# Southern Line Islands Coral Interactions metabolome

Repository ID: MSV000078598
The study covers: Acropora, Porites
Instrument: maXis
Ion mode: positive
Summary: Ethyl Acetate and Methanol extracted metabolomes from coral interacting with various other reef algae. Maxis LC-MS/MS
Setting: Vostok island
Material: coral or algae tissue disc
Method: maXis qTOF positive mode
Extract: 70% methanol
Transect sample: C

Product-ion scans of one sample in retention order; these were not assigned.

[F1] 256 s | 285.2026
107.0512:26
111.1087:32
144.0788:28
146.9623:30
163.1885:37
164.9884:25
169.0861:28
170.0917:27
177.0294:24
182.0939:34
184.1104:100
185.1158:84
186.1190:25
189.9055:25
189.9686:38
192.9124:37
195.1053:31
198.1283:39
199.1289:27
200.1408:36
208.1261:35
208.9308:24
210.8830:27
211.1270:25
212.1412:24
213.1429:30
224.1523:33
224.8890:38
225.1129:24
226.1473:30
227.1126:39
251.9277:29
253.8996:29
260.9240:30
270.8781:26
282.9228:32

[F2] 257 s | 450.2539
122.0592:53
133.0806:62
144.0765:82
145.0816:56
155.0944:56
166.0537:67
166.0875:61
175.0910:47
177.1045:100
186.0743:47
188.0997:54
232.9136:42
267.1144:47
276.9224:39
324.2388:41
325.8607:63
326.9179:49
340.3721:43
355.8225:62
357.9205:51
367.1480:43
371.2016:51
374.8496:41
382.0279:56
383.2075:41
385.9749:66
390.3549:49
393.8270:65
397.6834:53
404.3794:51
408.3474:53
417.8658:49
428.7499:51
437.4648:51
447.2390:49
447.7316:49

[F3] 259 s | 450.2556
127.0411:27
133.0858:100
155.0994:35
162.8912:42
177.1142:33
179.0770:42
183.0756:35
233.0868:52
238.1582:49
251.0882:38
256.0863:42
270.1384:33
292.2245:27
295.1955:28
328.9110:49
332.9335:40
343.8399:29
349.8409:35
350.8542:33
368.0410:45
372.8869:30
374.9190:52
375.9486:29
402.8280:31
403.1796:57
403.7873:52
406.2507:32
409.8611:28
413.8842:49
414.8282:31
431.2263:29
448.2119:38

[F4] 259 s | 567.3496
206.1325:58
255.1635:32
294.8058:50
413.2811:94
413.8518:60
428.8613:66
434.0745:26
443.2619:13
447.8159:61
456.3301:71
465.8262:76
478.8807:53
480.1403:77
488.1588:44
494.8127:68
503.1754:52
513.8030:76
523.3481:44
565.3138:100

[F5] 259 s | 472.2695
110.0727:32
122.0680:55
133.0853:64
144.0791:48
177.1115:40
183.1402:43
188.0997:47
201.0436:34
210.1207:48
221.1470:52
276.1744:37
282.8359:33
312.1998:56
313.7173:40
321.1926:42
339.9940:38
349.1749:39
355.8826:34
358.8701:35
360.1569:44
365.2133:41
370.2091:38
388.8542:42
391.2874:35
393.0769:33
394.3485:44
395.9390:44
398.3228:40
416.9144:43
428.3215:53
433.0136:39
435.2073:54
451.3100:48
469.2432:43
469.7550:100

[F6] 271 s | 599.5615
225.8873:83
245.1570:60
255.0748:70
277.7017:70
307.2299:85
310.3041:51
328.1971:57
336.8310:75
347.7560:43
364.4306:38
378.8064:72
391.9733:85
400.9931:91
434.7802:79
437.1989:55
437.8442:51
465.2299:62
466.8325:60
469.7095:40
476.7843:79
480.7473:15
487.7593:77
510.7765:83
522.2657:47
526.7510:58
538.7778:100
541.8821:66
560.7803:79
578.3308:87
579.1017:68
583.1944:58
597.2456:66

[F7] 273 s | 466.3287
101.8967:26
113.0917:22
121.1046:24
123.0794:22
158.0858:23
173.1450:24
175.1148:26
198.0998:27
198.7643:24
209.1341:36
213.1580:46
226.1641:23
227.1447:93
227.1774:41
229.1624:22
256.8514:26
268.8772:22
288.8796:30
295.2361:39
299.8990:25
304.1951:44
316.2012:24
317.2030:22
319.0631:23
319.2411:64
321.1534:23
337.2499:51
338.3044:30
366.6754:23
412.2794:100
413.1891:23
413.2931:38
415.2716:23
425.1722:25
463.4410:25
464.7530:28

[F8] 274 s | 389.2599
98.9767:39
125.0949:40
149.0283:100
159.0959:34
184.0871:30
188.0509:27
193.0870:39
211.2245:49
216.0945:46
233.8718:14
235.8758:33
244.0737:25
244.9545:35
256.9218:32
257.0335:18
264.9690:46
273.1468:37
275.8805:13
277.1454:29
279.1231:24
279.8252:37
284.8549:36
292.9024:43
293.8604:59
295.8221:37
301.8845:34
309.1657:40
315.9002:33
318.8929:44
321.8711:12
330.1797:41
330.8273:33
342.1522:37
364.7195:27
371.1370:29
384.7096:16

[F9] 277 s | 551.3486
115.9586:34
168.9465:15
184.1464:36
317.1534:43
322.8714:25
323.3293:33
360.2440:25
364.8560:29
386.0963:24
404.7840:35
421.4541:31
423.7781:39
425.2626:31
435.1826:52
436.3044:27
436.8491:47
439.1526:14
441.2865:39
441.3492:33
442.4747:42
443.3501:25
461.6818:39
469.2176:34
476.5232:26
488.7969:27
493.7951:36
498.9744:36
504.2522:22
505.2673:38
519.2767:18
531.2229:48
535.7695:19
551.3446:100

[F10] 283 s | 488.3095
155.0896:87
161.0902:62
191.0430:62
198.0775:51
208.0430:80
226.8964:62
235.1212:62
272.1180:58
291.1167:65
293.8465:96
320.8754:56
337.2510:96
344.8890:89
345.2070:76
346.8249:75
350.8769:93
353.8994:100
368.8817:98
376.0415:69
382.8728:93
393.9616:93
397.3901:65
410.8432:82
411.7049:62
413.2610:60
414.2611:87
429.8503:62
432.3639:71
451.2385:73
456.2624:93
466.8710:51
470.2933:84
471.2864:76
472.2683:58
473.2314:60
485.7918:75

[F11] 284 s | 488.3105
119.0371:79
138.0630:87
152.1049:69
196.0825:52
221.0524:52
235.1242:85
262.2479:52
265.0789:79
296.1984:57
299.1929:56
307.1111:52
314.8557:72
318.0863:77
322.8893:92
350.8618:56
356.8973:54
357.0063:72
368.8885:49
381.1533:59
385.8695:82
391.1774:100
392.9232:59
412.8606:46
413.2653:90
414.2747:46
414.8527:51
415.7896:56
417.9108:54
433.2002:56
444.8265:49
446.8647:46
450.8410:48
452.1732:59
454.2549:57
456.2708:51
470.2845:48

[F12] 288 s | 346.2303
102.0595:31
116.0647:33
145.9701:33
149.1250:15
157.8455:12
158.1162:46
164.9324:33
174.0738:24
180.0346:28
200.0516:24
217.9092:34
217.9504:13
220.1213:20
225.0743:30
229.9677:25
230.1371:100
231.1396:60
232.9655:19
236.0438:31
238.1308:37
239.0777:34
246.8769:30
250.9307:44
252.9177:41
265.1535:28
271.8554:36
274.8961:35
276.0126:41
284.8917:16
286.1562:20
286.1956:63
287.1570:28
287.1975:20
306.2468:24
306.9159:29
320.9360:33

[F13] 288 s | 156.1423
88.9536:26
97.9576:100
107.9614:28
117.9560:36
120.9426:29
125.0815:25
125.9734:25
133.9741:36
138.9555:31
152.9505:15

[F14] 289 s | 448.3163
109.0977:76
123.0817:70
142.0934:60
150.0866:78
159.1535:68
173.0927:86
189.0838:12
214.1561:58
228.1466:92
278.9234:48
287.8894:62
302.2233:64
306.2538:90
316.8735:62
319.1806:66
337.2437:70
342.1004:64
347.1845:100
355.1323:72
368.8894:66
383.8081:84
396.8428:98
412.2866:30
413.2814:70
431.9626:30
446.2718:66

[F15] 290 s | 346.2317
95.0891:33
102.0532:40
107.0843:42
123.0817:30
135.1137:34
137.0966:29
145.0674:43
151.0611:49
158.1180:45
163.0235:26
164.9197:33
174.0739:31
186.9117:26
196.1132:32
204.8830:37
208.1048:43
217.0552:25
227.9079:39
228.7500:17
230.1408:100
235.1366:29
239.1855:27
243.1169:36
244.1265:34
247.9352:11
258.0587:12
271.0521:30
276.1383:30
286.2042:38
302.9331:24
318.8963:47
331.2654:45

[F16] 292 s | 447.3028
75.0107:56
137.1267:59
140.1427:61
149.0276:67
200.9165:56
203.1145:66
211.1374:56
213.0127:59
213.1202:56
213.1638:77
217.0197:69
223.8604:66
224.1255:72
225.2174:56
253.1391:80
266.9062:79
278.1757:64
284.1394:97
295.2091:59
306.8458:59
313.7701:72
324.3857:72
326.0080:59
330.9896:61
338.8462:84
341.2244:57
342.1626:61
370.9446:90
376.1955:100
386.3268:69
389.2506:61
402.8878:66
405.2242:67
420.7471:61
432.3014:77
445.1032:67

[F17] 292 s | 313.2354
114.0269:20
137.0685:29
143.0819:26
149.0544:24
169.0654:27
183.1294:27
184.1219:31
185.1217:76
187.0828:39
197.0841:29
198.0240:21
198.1287:54
203.0465:27
206.0181:20
212.0610:35
213.1434:22
223.1452:30
224.8890:22
229.1352:23
236.9434:27
240.1719:27
241.1345:25
244.1541:27
254.1693:25
254.2042:37
256.9022:31
257.9081:27
258.7878:24
259.1241:32
259.8968:20
268.1465:24
268.2032:100
276.8992:22
286.8971:22
295.9105:20
296.1913:22

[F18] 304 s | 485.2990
133.0925:28
184.0927:35
191.1037:32
209.0406:39
239.1519:43
265.1636:28
269.1421:39
279.1565:32
295.2406:26
300.1168:39
308.7951:35
315.1120:28
322.1999:26
323.2225:33
337.2534:57
355.2566:41
381.4571:27
393.1961:29
396.0705:31
396.6966:38
399.3173:45
410.8296:35
412.2822:100
413.2807:46
414.3549:28
427.0917:32
429.8520:69
430.2975:80
432.7909:28
442.0526:33
443.3718:28
448.3148:44
448.8451:27
457.1903:34
462.1744:28
471.3030:27

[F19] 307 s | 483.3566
117.0908:41
137.0918:30
158.0781:33
160.1216:34
167.0632:40
175.1332:30
191.0676:37
202.1684:41
212.0321:37
215.1766:32
219.0594:51
223.1375:37
239.0499:34
246.1956:35
251.1229:35
252.1553:32
253.8903:48
297.2475:37
315.2139:38
329.1313:35
337.2537:100
338.1470:33
338.2542:32
343.8732:39
355.2710:38
366.2487:33
396.0698:45
403.2157:44
407.0776:32
411.6885:37
412.2816:65
413.2786:32
447.0708:43
466.3333:35
471.2503:33
481.2488:33

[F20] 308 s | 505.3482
117.0758:54
117.1103:55
222.8880:72
236.1295:58
236.1601:65
256.1376:55
261.1726:54
266.1625:58
279.1230:40
286.8436:77
287.1437:65
300.8548:94
313.8799:51
317.0898:100
337.9643:63
341.1477:66
351.9030:49
358.8252:42
360.9245:66
386.0536:55
397.9817:51
405.0686:62
420.8376:49
424.0611:52
426.0307:80
432.0289:77
440.3758:54
444.8688:69
463.2443:58
478.2935:75
486.2581:88
487.2451:52
488.2649:54
502.4575:45
503.1671:46

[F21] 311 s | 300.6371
107.0843:48
110.0853:49
124.0485:44
132.0588:47
146.0735:59
149.0521:44
161.1029:45
169.1018:55
175.1491:45
184.0303:44
187.0749:49
188.1299:49
211.1087:56
212.9109:55
213.9150:51
214.1648:46
217.9563:47
225.2386:67
236.0438:52
243.0362:46
244.1302:100
248.0950:62
248.9484:55
254.2077:52
260.0833:46
280.2630:53
281.0482:44

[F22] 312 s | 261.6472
158.9002:75
172.8207:100
177.1277:84
195.0501:95
197.1124:78
197.1683:95
203.0327:100
204.0976:79
207.1342:71
210.9354:78
218.9390:81
223.1508:81
231.1375:84
244.1292:92
244.9390:76
257.0527:84
259.1855:84

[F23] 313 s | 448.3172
109.1061:37
121.0994:17
124.0619:20
127.0750:18
131.0868:26
143.0813:26
145.1023:31
147.1135:41
158.0809:66
159.1160:24
161.1367:17
175.1202:19
184.0961:21
185.0904:19
187.1496:25
190.1282:17
203.1461:19
209.1331:79
213.1616:52
224.1319:32
225.1649:47
227.1438:38
227.1790:52
229.1577:30
233.1449:17
240.1871:27
241.1571:23
241.1945:25
295.2062:20
295.2391:18
319.2438:64
320.2436:33
337.2497:100
338.2579:24
412.2833:50
413.2937:45

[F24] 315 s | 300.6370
123.1168:37
131.9808:39
133.1036:44
137.0032:44
142.1198:100
143.1104:35
156.1346:42
167.0399:42
180.1118:41
184.9410:38
186.0361:44
188.1078:42
195.9317:33
201.0858:42
205.0650:44
208.1116:44
212.9255:34
212.9458:34
231.1308:33
233.0836:45
235.0965:36
235.1209:53
237.1118:47
239.1727:42
242.2049:39
243.0823:53
244.1302:82
247.1612:42
252.9585:38
264.2561:34
279.8079:35
280.2621:67
290.1119:35

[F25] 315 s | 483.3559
131.0792:34
133.0967:40
159.0830:27
160.0786:28
177.1246:26
180.1038:23
205.1534:24
209.0113:32
213.1625:52
241.1591:25
241.1869:31
250.1679:27
251.1164:25
254.0898:27
298.0060:41
298.1916:27
301.8147:23
308.0357:30
319.2404:34
320.2335:27
321.2066:29
336.0965:34
337.2611:29
338.2528:100
349.1486:23
355.2631:27
367.0715:27
375.3196:34
396.8422:23
404.1991:27
412.2873:81
413.2903:56
426.0135:33
430.2899:47
465.2933:25
481.2789:48

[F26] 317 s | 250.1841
98.9805:34
110.0580:33
121.0279:35
129.0252:36
139.0516:26
139.9849:43
140.9615:16
141.0206:23
142.1431:38
142.9487:49
147.9799:25
152.9430:50
154.9383:21
161.1331:26
165.9255:32
170.0580:33
180.9490:28
181.0347:40
184.0545:26
190.8530:16
193.1199:29
198.9272:31
207.0765:21
216.9201:32
216.9435:21
218.1530:31
218.8974:36
234.9491:100
235.0600:41

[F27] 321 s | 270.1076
98.9806:28
128.9506:35
129.0275:30
129.0478:28
131.0429:25
133.1014:29
136.9334:35
139.0094:28
141.0679:26
142.0151:21
142.9559:25
147.0082:35
147.0251:18
147.9993:22
149.0326:27
150.0963:36
151.0585:25
154.0354:40
163.0793:22
177.9443:37
178.9999:23
182.9437:30
183.0710:97
183.1187:36
186.1042:25
187.1211:26
201.0787:100
202.0778:24
203.1033:20
205.0980:27
207.0480:28
219.0882:51
221.0967:25
237.1037:19
243.1446:28
246.1144:28

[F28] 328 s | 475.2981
151.0732:15
153.0883:17
205.1336:19
236.1476:20
239.1483:18
250.1763:100
269.0926:26
280.8945:15
286.3143:17
287.0725:22
290.8890:17
294.1194:19
298.9897:25
311.1879:15
323.8161:22
335.8998:20
339.2165:22
340.9232:19
349.1898:25
361.2116:19
364.1567:18
364.8863:22
377.1576:17
377.8652:18
387.9874:23
389.3607:15
390.0955:16
413.8316:18
414.8809:17
420.8045:21
422.3778:25
429.2612:15
429.2945:16
446.2547:24
455.3698:15
473.3350:18

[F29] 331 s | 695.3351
108.9479:61
164.9245:68
190.8915:30
192.2110:61
233.2174:36
261.2141:66
263.9716:75
276.2736:54
305.1677:66
325.1569:80
339.2090:63
347.1879:66
373.2367:46
406.1182:55
416.8330:32
437.1899:66
454.9535:84
456.1982:25
462.0022:88
468.1185:55
488.8581:45
498.8362:55
522.7744:41
526.7547:46
542.0342:54
545.1664:63
557.5602:88
574.0684:34
619.0262:100
620.9491:50
632.3385:54
675.3162:21
691.2253:50
692.3560:55
693.3409:46
693.4457:52

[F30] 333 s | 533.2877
121.0694:68
134.9885:60
163.1427:53
164.9219:55
177.1299:53
231.1399:70
234.8768:64
262.2411:77
265.1725:79
276.1841:68
277.1674:72
289.1466:75
292.2039:77
299.1994:64
300.1607:66
313.1322:83
326.8061:68
337.9637:77
352.8176:94
355.1430:89
356.1527:100
363.1771:81
368.8774:70
371.2191:62
390.4412:85
405.9857:62
406.3065:64
427.9876:89
433.4482:79
457.2997:55
461.0399:66
470.3515:60
481.2570:60
498.2805:74
509.0451:57
531.3507:57

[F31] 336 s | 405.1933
113.0580:13
127.0369:13
133.1039:13
136.1104:12
145.0618:16
155.0129:14
161.1485:13
172.8783:13
183.9981:12
193.0843:12
215.0543:11
223.1289:12
227.1815:12
247.1306:11
250.0961:14
252.0747:19
260.2376:13
262.2548:81
280.2599:11
281.2654:16
283.0473:11
286.1969:13
287.2045:13
306.1391:16
306.1670:15
315.0095:14
315.1543:16
330.9143:16
332.0312:14
348.0876:13
350.0427:100
351.0442:13
368.0461:21
390.3045:12
402.2438:16
403.2562:21

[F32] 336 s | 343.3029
55.9971:5
96.0933:29
106.0325:25
111.0753:36
117.0716:33
134.9496:40
145.9678:27
164.9198:31
177.0165:30
181.0269:21
184.1169:18
186.9145:24
187.1486:23
189.0430:42
201.0778:18
219.0539:31
220.0182:39
225.1253:21
229.9709:32
233.9023:25
240.2321:100
241.0423:31
241.2305:26
242.2489:31
245.1228:29
246.1303:25
250.1559:14
252.0578:39
259.8974:39
268.8743:42
284.9189:32
326.8753:14

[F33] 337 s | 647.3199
104.1107:19
123.1083:18
135.0929:20
181.0430:21
184.1088:15
207.1571:18
259.1054:23
262.2495:46
263.2644:22
270.0661:19
270.0755:15
276.9196:17
280.2697:15
295.1447:16
332.0304:14
350.0377:56
351.0463:19
356.2175:18
366.9923:15
368.0499:100
368.0951:22
370.0490:17
376.1732:19
387.2905:18
389.3103:15
437.1898:14
463.8488:17
464.2304:16
474.2412:15
486.7816:18
490.7444:14
500.7550:16
521.7521:16
535.8945:14
615.2648:16
647.3271:15

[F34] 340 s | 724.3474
133.9869:25
149.8890:15
163.1173:18
226.1832:17
262.2444:18
273.1431:17
283.0188:20
289.1535:19
297.1753:16
324.1133:13
365.1181:14
407.8086:15
418.3623:19
427.0643:68
428.0674:31
428.1154:27
428.8818:18
435.8468:15
437.1873:25
438.2143:19
444.3729:21
445.0704:100
445.1270:16
446.0741:18
447.0740:14
461.8824:23
481.7770:13
500.1796:18
539.3685:24
544.9620:16
581.1046:18
586.2400:18
660.3900:17
706.3036:22
711.3961:17
724.3417:30

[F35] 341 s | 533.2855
97.0652:83
136.9892:62
143.0891:75
164.9194:52
191.0703:67
199.1516:88
221.1469:62
222.0772:69
265.1370:65
268.1791:54
274.8694:87
282.8592:62
284.1561:71
285.1333:92
287.1938:54
299.2408:75
318.8496:85
323.1322:67
335.1523:58
338.1651:60
340.2765:63
345.0920:67
350.2057:52
355.2182:98
357.1000:100
372.8215:77
390.2762:67
397.9374:56
408.9911:90
409.1642:67
434.7920:71
455.0256:62
455.7816:62
458.2835:62
464.8042:62
512.3828:79

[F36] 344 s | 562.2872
135.9711:14
196.1105:13
226.9626:12
237.1093:18
264.1856:12
265.0036:27
265.1196:14
268.8743:14
279.1231:14
282.9267:13
283.0164:100
284.0251:18
288.9171:15
289.9601:15
302.2512:16
309.1447:21
311.3042:12
317.0899:13
320.2556:26
320.8685:10
332.0521:13
356.1535:11
379.2289:11
381.8068:13
384.8853:15
385.1431:11
416.8256:15
421.2543:11
430.8385:12
441.3036:11
447.2397:12
451.1712:13
476.9713:11
485.9896:15
530.7511:11
544.7864:14

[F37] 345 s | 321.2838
49.9938:43
100.9548:21
106.9856:39
119.0872:22
123.0774:22
126.0317:30
133.0374:25
135.8946:30
139.0003:31
145.1011:29
148.0795:23
149.0814:28
163.1329:33
164.0647:38
176.0064:28
180.9600:32
196.9728:45
209.1484:100
210.1509:55
215.0981:23
217.9066:43
218.1887:27
227.1066:27
233.1867:31
235.1429:36
241.9238:33
247.0367:23
250.0773:49
252.1431:32
256.0168:29
263.1547:32
278.9138:26
282.8900:38
285.1205:29
297.2377:30
301.0035:37

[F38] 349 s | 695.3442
177.0320:55
191.0345:66
215.0684:74
240.1835:57
243.2121:62
261.2269:52
277.1708:52
278.1757:46
281.1313:78
293.1302:62
296.0783:49
297.0483:49
305.1642:65
305.2616:46
322.2813:60
337.1337:54
377.4125:57
412.8683:63
435.1614:68
437.1977:100
451.2084:65
467.2619:65
489.3951:58
493.9495:55
494.7859:55
534.2912:66
559.3993:55
574.7648:55
584.2706:51
586.2399:60
619.1352:68
634.7381:49
649.2210:49
650.9819:48
692.7960:60
693.4090:65

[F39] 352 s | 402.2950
123.0397:28
129.0682:28
156.0329:33
161.0877:29
162.0592:30
162.1276:35
162.9421:38
174.0759:32
185.0415:28
185.1308:37
187.1103:31
195.1416:25
217.0366:25
220.8749:30
227.0823:26
228.9969:26
230.1354:100
239.1608:29
245.0322:25
275.1205:36
281.1216:26
286.1947:93
287.2063:37
297.8931:32
307.1391:24
309.0885:35
313.1503:25
315.2989:22
327.9337:36
342.2329:23
345.2181:25
347.0436:34
351.1118:28
366.1650:28
380.8931:35
398.1642:32

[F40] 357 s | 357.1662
107.0824:33
110.9790:21
113.0602:24
119.0852:36
121.0895:20
147.1172:21
156.0366:56
159.0007:20
161.0704:22
161.1360:19
183.0707:19
196.1067:22
200.1702:19
204.1098:21
219.0511:20
228.0602:30
232.0979:24
233.0337:22
237.0176:20
237.0704:22
243.1328:20
251.0478:20
268.1212:19
275.0463:30
276.1306:59
277.1494:26
277.2081:22
279.0536:23
293.0541:100
293.1106:20
295.0595:19
295.9594:19
311.0685:47
315.1591:31
340.1674:22
355.1741:20
